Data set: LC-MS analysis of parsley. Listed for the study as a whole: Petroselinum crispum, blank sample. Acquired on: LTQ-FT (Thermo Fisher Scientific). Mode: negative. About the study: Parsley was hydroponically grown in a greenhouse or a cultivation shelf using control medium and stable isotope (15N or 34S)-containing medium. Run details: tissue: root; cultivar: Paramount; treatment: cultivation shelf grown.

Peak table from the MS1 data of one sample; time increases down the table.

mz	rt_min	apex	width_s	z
362.997	15.67	2.3e4	63	1
476.133	15.93	4.0e4	78	1
304.991	16.35	2.1e4	59	1
257.078	17.08	3.8e4	10	-
471.154	17.45	3.9e4	60	1
295.034	17.54	1.5e4	52	-
637.150	17.54	1.4e4	50	1
471.135	18.17	1.3e4	38	1
468.172	18.65	2.5e4	122	-
341.109	18.88	1.5e4	128	-
549.167	19.55	4.5e4	21	1
339.130	19.90	3.6e4	71	1
473.151	19.90	1.5e4	88	-
547.188	19.99	1.2e4	16	-
337.077	20.08	6.3e4	9	-
605.193	20.08	4.2e4	9	-
797.220	20.11	3.2e4	7	1
529.105	20.11	2.8e4	7	-
538.083	20.11	1.8e4	7	-
698.037	20.11	1.7e4	7	-
633.115	20.11	1.7e4	7	-
683.082	20.11	1.7e4	7	-
1124.128	20.11	1.5e4	12	-
1120.624	20.11	1.5e4	14	-
395.046	20.15	6.2e4	10	1
191.018	20.15	2.9e4	14	-
192.022	20.15	1.7e4	7	1
447.958	20.15	1.3e4	10	-
319.078	20.19	2.8e4	10	-
487.130	20.19	1.4e4	7	-
435.958	20.23	4.3e4	19	1
613.029	20.23	2.0e4	14	1
421.002	20.27	5.8e4	17	1
533.136	20.27	3.8e4	24	1
191.020	20.51	3.4e4	27	-
584.068	20.51	1.3e4	42	1
569.112	20.51	1.3e4	29	-
427.109	20.75	1.7e4	16	-
387.114	20.79	4.8e4	42	-
485.199	20.79	1.7e4	32	1
725.272	20.83	2.7e4	25	1
469.097	20.83	2.6e4	32	1
437.107	20.83	1.3e4	107	1
473.151	20.86	3.5e4	36	1
429.125	20.86	3.0e4	115	-
500.199	20.86	1.8e4	18	1
544.225	20.93	3.8e4	18	1
514.178	20.97	1.9e4	40	-
517.141	21.04	1.3e4	19	-
725.236	21.08	6.7e4	20	1
257.078	21.08	5.7e4	9	-
253.093	21.08	5.1e4	11	-
805.202	21.08	2.0e4	15	1
747.096	21.08	1.2e4	84	-
843.105	21.12	1.9e4	84	-
468.160	21.12	1.7e4	31	-
614.744	21.12	1.6e4	81	-
516.977	21.12	1.5e4	62	-
1120.628	21.12	1.4e4	58	-
1124.129	21.12	1.4e4	55	-
723.229	21.12	1.3e4	20	1
890.256	21.15	2.3e4	20	1
964.836	21.15	1.8e4	62	-
967.430	21.15	1.6e4	69	-
550.118	21.15	1.3e4	22	-
517.721	21.19	1.9e4	60	-
962.256	21.19	1.7e4	72	-
519.215	21.19	1.7e4	77	1
562.956	21.19	1.7e4	77	-
612.651	21.19	1.6e4	79	-
198.988	21.19	1.4e4	11	-
959.690	21.19	1.3e4	72	-
677.027	21.19	1.3e4	67	-
583.116	21.22	3.6e4	22	1
750.211	21.22	1.6e4	58	-
562.076	21.22	1.5e4	84	-
468.181	21.22	1.5e4	29	1
748.650	21.22	1.2e4	69	-
635.171	21.26	3.0e4	26	1
808.310	21.26	2.8e4	33	1
198.988	21.30	3.1e4	9	1
437.097	21.30	1.9e4	110	-
544.135	21.34	1.6e4	22	1
592.037	21.38	2.2e4	41	1
198.988	21.45	2.5e4	38	1
577.082	21.45	1.6e4	39	1
552.134	21.45	1.5e4	46	-
541.105	21.48	2.0e4	27	1
725.272	21.63	2.2e4	48	-
485.199	21.71	1.3e4	56	-
375.106	21.75	2.4e4	120	-
469.097	21.79	2.1e4	59	-
402.125	21.83	4.1e4	63	1
387.114	22.02	3.8e4	135	-
526.178	22.10	5.8e4	46	1
387.142	22.26	1.3e4	63	-
459.135	22.85	1.4e4	46	-
415.145	23.02	4.4e4	15	1
487.167	23.02	1.3e4	15	1
287.044	23.14	1.3e4	18	-
369.140	23.66	4.4e4	13	1
785.292	23.66	1.6e4	10	1
459.135	23.75	1.7e4	31	1
526.178	23.96	2.5e4	18	1
415.145	24.22	1.8e4	16	-
455.140	24.31	2.2e4	26	1
685.182	24.35	3.1e4	28	1
469.120	24.48	1.5e4	12	1
647.204	24.72	1.4e4	11	-
473.188	24.79	2.1e4	13	-
437.097	24.79	1.8e4	22	-
545.173	24.79	1.5e4	20	-
485.060	24.79	1.4e4	22	-
749.247	24.82	2.5e4	15	2
669.225	24.82	2.4e4	17	1
539.125	24.82	2.3e4	20	-
501.183	24.82	2.2e4	17	-
1125.889	24.82	1.8e4	17	-
727.229	24.82	1.7e4	10	-
485.199	24.82	1.7e4	17	-
777.757	24.82	1.6e4	10	-
552.757	24.82	1.5e4	8	-
453.122	24.82	1.2e4	22	-
473.151	24.86	6.6e4	20	1
919.316	24.86	6.1e4	13	2
385.139	24.86	5.7e4	15	1
429.125	24.86	5.6e4	15	1
1089.385	24.86	4.6e4	13	2
562.956	24.86	4.4e4	15	-
750.211	24.86	3.9e4	15	-
1120.626	24.86	3.1e4	15	-
679.267	24.86	3.1e4	13	1
424.146	24.86	3.1e4	17	-
487.167	24.86	3.0e4	20	-
747.094	24.86	2.9e4	15	-
967.434	24.86	2.9e4	17	-
1124.129	24.86	2.9e4	15	-
748.650	24.86	2.8e4	15	-
947.827	24.86	2.8e4	13	2
1127.654	24.86	2.6e4	15	-
610.570	24.86	2.3e4	15	-
614.177	24.86	2.2e4	6	-
690.947	24.86	2.1e4	6	-
1122.374	24.86	2.0e4	17	-
847.078	24.86	1.9e4	15	-
1259.457	24.86	1.9e4	11	2
552.764	24.86	1.7e4	22	-
518.840	24.86	1.7e4	15	-
1343.901	24.86	1.7e4	15	-
1348.941	24.86	1.7e4	20	-
427.146	24.86	1.7e4	15	-
615.798	24.86	1.5e4	20	-
1117.895	24.86	1.5e4	15	2
1354.021	24.86	1.4e4	24	-
339.123	24.86	1.4e4	9	-
559.453	24.86	1.4e4	17	-
845.087	24.86	1.3e4	15	-
789.653	24.86	1.3e4	11	-
516.233	24.86	1.3e4	15	-
385.146	24.86	1.2e4	17	-
732.178	24.90	5.2e4	17	1
1247.481	24.90	4.5e4	9	2
843.106	24.90	4.3e4	15	-
519.215	24.90	3.9e4	15	1
517.720	24.90	3.9e4	15	-
614.745	24.90	3.8e4	15	-
612.651	24.90	3.8e4	15	-
964.838	24.90	3.7e4	15	-
562.076	24.90	3.7e4	15	-
561.199	24.90	3.3e4	15	-
516.976	24.90	3.2e4	15	-
677.028	24.90	3.0e4	15	-
962.256	24.90	3.0e4	17	-
469.097	24.90	2.7e4	24	-
560.324	24.90	2.6e4	15	-
959.688	24.90	2.5e4	15	-
481.136	24.90	2.4e4	15	-
563.839	24.90	2.4e4	15	-
614.160	24.90	2.3e4	16	-
690.934	24.90	2.2e4	14	-
673.226	24.90	2.2e4	15	-
675.756	24.90	2.1e4	15	-
1072.317	24.90	1.9e4	11	1
839.170	24.90	1.9e4	15	-
715.244	24.90	1.9e4	17	-
552.750	24.90	1.9e4	15	-
483.725	24.90	1.9e4	15	-
518.466	24.90	1.8e4	15	-
479.852	24.90	1.7e4	15	-
483.076	24.90	1.7e4	15	-
482.104	24.90	1.6e4	15	-
703.225	24.90	1.6e4	15	-
846.081	24.90	1.6e4	17	-
519.590	24.90	1.6e4	15	2
480.494	24.90	1.5e4	15	-
613.696	24.90	1.5e4	15	-
671.968	24.90	1.4e4	17	-
898.318	24.90	1.4e4	11	-
674.489	24.90	1.4e4	13	-
518.093	24.90	1.4e4	15	-
966.134	24.90	1.3e4	20	-
562.516	24.90	1.3e4	15	-
482.427	24.90	1.3e4	15	-
561.637	24.90	1.3e4	15	-
809.234	24.90	1.3e4	13	-
841.133	24.90	1.2e4	17	-
723.231	24.90	1.2e4	11	-
1381.824	24.90	1.2e4	24	-
480.815	24.90	1.2e4	13	-
207.087	24.94	2.8e4	15	-
443.141	24.94	2.6e4	20	-
437.106	24.94	1.8e4	22	-
614.142	24.94	1.5e4	20	-
690.921	24.94	1.4e4	22	-
614.153	24.94	1.4e4	20	-
661.183	24.97	4.3e4	14	1
570.150	24.97	3.7e4	18	1
545.209	24.97	2.3e4	18	1
387.114	25.05	1.6e4	157	-
622.221	25.09	1.9e4	12	-
295.103	25.17	2.7e4	32	1
693.245	25.25	1.8e4	19	1
899.325	25.25	1.3e4	12	1
547.188	25.29	5.6e4	24	1
795.277	25.29	4.8e4	20	1
775.398	25.37	3.0e4	12	1
377.256	25.37	2.5e4	12	1
381.130	25.45	2.4e4	12	1
420.097	25.58	5.6e4	13	1
818.238	25.58	1.4e4	10	1
517.177	25.62	1.3e4	13	1
562.119	25.70	1.2e4	10	-
402.125	25.95	2.1e4	14	1
725.272	25.95	1.2e4	10	-
606.161	25.99	4.5e4	24	1
635.240	26.03	1.7e4	12	1
295.103	26.07	4.1e4	12	1
368.099	26.07	2.9e4	31	1
469.120	26.07	2.6e4	22	1
425.130	26.07	2.6e4	22	1
693.246	26.16	1.6e4	12	1
795.277	26.23	7.3e4	12	1
875.267	26.23	5.2e4	9	1
691.230	26.23	1.4e4	12	1
547.188	26.27	1.3e4	17	1
429.161	26.31	1.4e4	23	1
409.171	26.40	3.1e4	30	1
517.177	26.57	3.1e4	18	1
478.059	26.70	3.0e4	18	1
348.076	26.70	1.9e4	18	1
425.130	26.83	2.0e4	13	1
469.120	26.83	1.9e4	13	1
535.167	26.87	2.5e4	18	1
461.130	26.92	5.7e4	18	1
409.171	26.92	5.6e4	15	1
606.161	26.96	5.6e4	10	1
368.099	26.96	3.8e4	21	1
429.161	27.00	2.9e4	13	1
537.146	27.00	2.0e4	13	1
441.161	27.00	1.2e4	21	-
348.076	27.13	1.5e4	13	1
411.151	27.17	3.3e4	20	1
457.156	27.17	2.0e4	31	1
911.289	27.17	1.7e4	13	1
535.081	27.17	1.4e4	21	1
675.198	27.17	1.3e4	13	1
517.177	27.22	3.1e4	13	1
513.146	27.22	1.2e4	15	1
749.235	27.26	2.7e4	18	1
587.183	27.30	4.1e4	13	1
763.214	27.43	1.9e4	15	1
925.268	27.43	1.6e4	17	1
429.161	27.43	1.4e4	15	1
939.247	27.51	7.2e4	17	1
347.098	27.59	6.5e4	28	1
535.167	27.59	1.4e4	14	-
597.113	27.62	2.6e4	19	1
461.130	27.66	5.7e4	12	1
409.171	27.66	3.9e4	16	1
597.204	27.66	2.4e4	12	1
861.228	27.66	1.3e4	16	1
472.175	27.70	3.3e4	19	-
487.167	27.70	2.2e4	16	-
411.151	27.78	2.5e4	12	-
749.236	27.78	1.7e4	12	1
617.209	27.86	1.4e4	21	1
373.044	27.90	3.6e4	31	1
587.183	28.05	1.9e4	17	1
542.246	28.05	1.3e4	10	-
677.026	28.05	1.3e4	19	-
753.303	28.08	4.2e4	10	1
487.167	28.08	3.3e4	17	1
542.209	28.08	3.0e4	12	1
573.240	28.08	2.5e4	12	1
519.215	28.08	1.9e4	19	1
517.721	28.08	1.8e4	19	-
964.836	28.08	1.8e4	17	-
962.257	28.08	1.8e4	17	-
485.188	28.08	1.8e4	15	-
483.112	28.08	1.8e4	17	1
562.955	28.08	1.8e4	22	-
750.211	28.08	1.7e4	17	-
790.325	28.08	1.7e4	12	1
562.076	28.08	1.7e4	19	-
760.209	28.08	1.7e4	12	1
614.744	28.08	1.6e4	24	-
967.430	28.08	1.6e4	17	-
516.977	28.08	1.4e4	22	-
747.096	28.08	1.4e4	19	-
748.650	28.08	1.3e4	17	-
959.691	28.08	1.3e4	17	-
389.122	28.12	5.8e4	17	1
425.130	28.12	5.6e4	13	1
825.324	28.12	2.8e4	15	1
843.106	28.12	1.9e4	22	-
939.247	28.12	1.7e4	13	1
612.651	28.12	1.6e4	22	-
861.228	28.12	1.4e4	13	1
1120.629	28.12	1.4e4	17	-
1124.129	28.12	1.3e4	17	-
597.204	28.15	2.0e4	13	1
489.125	28.22	1.8e4	21	1
301.093	28.30	2.2e4	16	1
381.050	28.34	3.0e4	29	1
595.188	28.43	1.3e4	18	1
433.135	28.47	4.3e4	22	1
249.098	28.47	4.1e4	8	-
597.113	28.47	1.9e4	15	1
409.045	28.47	1.3e4	32	-
429.161	28.51	4.3e4	13	1
496.131	28.51	2.7e4	18	1
361.114	28.51	1.8e4	20	1
677.251	28.55	7.0e4	13	1
366.204	28.55	4.8e4	12	1
380.156	28.55	3.1e4	17	1
320.198	28.55	2.1e4	12	-
674.252	28.60	5.1e4	15	1
609.204	28.60	3.5e4	15	1
635.204	28.60	2.3e4	24	1
475.167	28.60	2.0e4	22	1
908.390	28.60	1.3e4	10	1
295.103	28.64	6.3e4	19	1
339.093	28.64	2.8e4	17	1
625.139	28.64	2.6e4	15	1
640.095	28.64	2.0e4	15	1
422.131	28.64	1.9e4	22	1
609.165	28.64	1.4e4	15	-
749.273	28.68	1.6e4	17	1
471.172	28.72	6.4e4	14	1
765.267	28.72	4.2e4	12	1
356.084	28.72	3.3e4	36	1
373.045	28.72	2.7e4	12	-
455.177	28.72	2.5e4	17	1
489.125	28.75	1.8e4	14	1
768.164	28.79	3.5e4	22	1
655.245	28.79	1.4e4	14	1
380.156	28.92	5.2e4	12	1
674.251	28.96	4.7e4	13	1
455.177	29.00	2.3e4	12	1
609.204	29.04	4.0e4	15	1
433.135	29.04	3.1e4	7	1
645.225	29.04	3.0e4	15	1
361.114	29.04	2.6e4	17	-
381.050	29.04	2.0e4	10	1
611.093	29.04	1.7e4	17	1
749.273	29.04	1.6e4	12	1
573.204	29.04	1.2e4	15	1
724.231	29.08	2.8e4	15	1
339.093	29.08	2.4e4	15	-
625.139	29.08	2.1e4	17	1
640.095	29.08	1.6e4	15	1
422.131	29.08	1.4e4	22	-
600.215	29.12	1.4e4	14	-
353.145	29.16	1.8e4	17	1
763.251	29.16	1.3e4	14	1
496.131	29.20	2.0e4	12	1
657.261	29.20	1.9e4	14	1
416.141	29.20	1.5e4	12	1
614.293	29.24	5.5e4	9	1
469.156	29.24	3.4e4	17	1
409.045	29.24	1.4e4	14	1
366.203	29.28	6.6e4	9	1
320.198	29.28	2.5e4	9	1
383.193	29.28	2.5e4	9	1
351.129	29.36	2.4e4	20	1
513.092	29.40	4.1e4	22	1
409.171	29.53	4.9e4	15	1
437.214	29.53	3.1e4	10	-
476.141	29.53	1.7e4	15	1
549.146	29.53	1.3e4	22	1
537.096	29.57	2.2e4	15	1
582.276	29.57	1.3e4	12	1
469.156	29.61	4.3e4	15	1
945.309	29.65	1.3e4	12	1
494.115	29.69	3.5e4	17	1
560.162	29.69	1.9e4	17	1
565.141	29.69	1.7e4	17	1
467.096	29.69	1.3e4	17	1
863.246	29.73	5.0e4	12	1
218.103	29.73	2.7e4	15	-
